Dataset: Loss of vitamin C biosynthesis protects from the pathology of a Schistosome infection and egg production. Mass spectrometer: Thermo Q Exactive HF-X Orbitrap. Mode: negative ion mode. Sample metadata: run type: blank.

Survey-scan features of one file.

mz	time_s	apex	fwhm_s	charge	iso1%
211.134	66	1.1e8	12	1	12
283.255	66	2.1e7	7	-	-
116.928	66	1.9e7	5	-	-
539.504	66	1.8e7	7	1	41
283.354	66	1.8e7	11	1	20
283.173	66	1.1e7	11	-	-
297.280	66	7.6e6	7	-	-
282.252	66	5.5e6	7	-	-
283.276	66	5.4e6	10	-	-
240.205	66	4.8e6	8	-	-
445.200	66	4.3e6	7	-	-
313.079	66	4.0e6	7	-	-
139.007	66	3.9e6	8	-	-
315.254	66	3.5e6	14	-	-
139.040	66	3.2e6	7	-	-
283.111	66	3.1e6	10	-	-
168.147	66	3.0e6	7	-	-
341.307	66	1.9e6	10	-	-
255.233	68	4.6e9	9	1	17
325.184	68	1.6e8	9	1	18
511.473	68	2.9e7	6	1	32
239.060	68	1.5e7	11	-	-
265.148	68	8.6e6	8	-	-
421.155	68	7.5e6	7	-	-
283.228	68	5.4e6	8	-	-
385.179	68	4.9e6	12	-	-
277.145	68	4.2e6	8	-	-
409.405	68	4.1e6	6	-	-
641.406	68	4.0e6	9	-	-
249.153	68	3.9e6	8	-	-
312.299	68	3.8e6	8	-	-
128.035	68	3.7e6	11	-	-
641.419	68	3.0e6	9	-	-
568.539	68	3.0e6	8	-	-
353.343	68	2.8e6	6	-	-
473.282	68	2.8e6	10	-	-
313.275	68	2.4e6	9	-	-
319.241	68	2.4e6	9	-	-
613.541	68	2.2e6	9	-	-
303.233	68	2.0e6	9	-	-
393.278	68	2.0e6	11	-	-
339.200	69	1.6e8	9	1	20
311.169	69	1.2e8	9	1	18
241.217	69	7.7e7	8	1	14
297.244	69	3.3e7	7	1	22
297.153	69	2.3e7	8	1	20
239.129	69	1.7e7	8	1	18
236.096	69	1.5e7	7	-	-
195.139	69	1.4e7	9	1	15
283.350	69	1.2e7	10	1	23
277.185	69	9.2e6	8	-	-
283.272	69	8.4e6	9	-	-
223.134	69	5.4e6	8	-	-
273.127	69	5.2e6	8	-	-
355.168	69	5.1e6	8	-	-
323.296	69	4.9e6	12	-	-
224.028	69	4.4e6	6	-	-
669.450	69	3.3e6	8	-	-
295.228	69	3.1e6	8	-	-
323.169	69	3.1e6	7	-	-
283.252	69	3.0e6	7	-	-
283.293	69	2.9e6	9	-	-
669.436	69	2.8e6	6	-	-
279.160	69	2.5e6	9	-	-
373.046	69	2.5e6	8	-	-
657.401	69	2.2e6	9	-	-
533.455	69	2.2e6	11	-	-
341.270	69	2.0e6	11	-	-
227.202	70	1.4e8	8	1	14
199.170	70	1.0e8	3	1	19
269.212	70	5.7e7	7	1	16
299.259	70	2.7e7	8	1	21
207.139	70	1.3e7	8	1	14
269.140	70	1.2e7	7	-	-
447.134	70	1.2e7	7	1	23
137.940	70	1.1e7	12	-	-
225.186	70	8.3e6	9	-	-
249.150	70	7.7e6	12	1	26
291.200	70	6.1e6	8	-	-
96.960	70	5.6e6	5	-	-
225.390	70	5.3e6	6	-	-
229.181	70	4.3e6	9	-	-
183.013	70	3.5e6	9	-	-
114.936	70	3.3e6	12	-	-
287.223	70	2.6e6	10	-	-
367.286	70	2.3e6	11	-	-
193.087	70	2.3e6	6	-	-
293.176	71	1.7e8	7	1	17
236.106	71	6.8e7	7	1	14
197.155	71	4.6e7	7	1	13
213.186	71	3.8e7	8	1	14
255.227	71	3.8e7	7	-	-
135.945	71	3.5e7	12	-	-
221.155	71	3.2e7	7	1	18
220.147	71	2.2e7	7	1	15
94.981	71	1.8e7	11	-	-
255.197	71	1.5e7	7	1	17
233.155	71	1.2e7	7	-	-
351.221	71	7.6e6	12	-	-
235.134	71	6.1e6	7	-	-
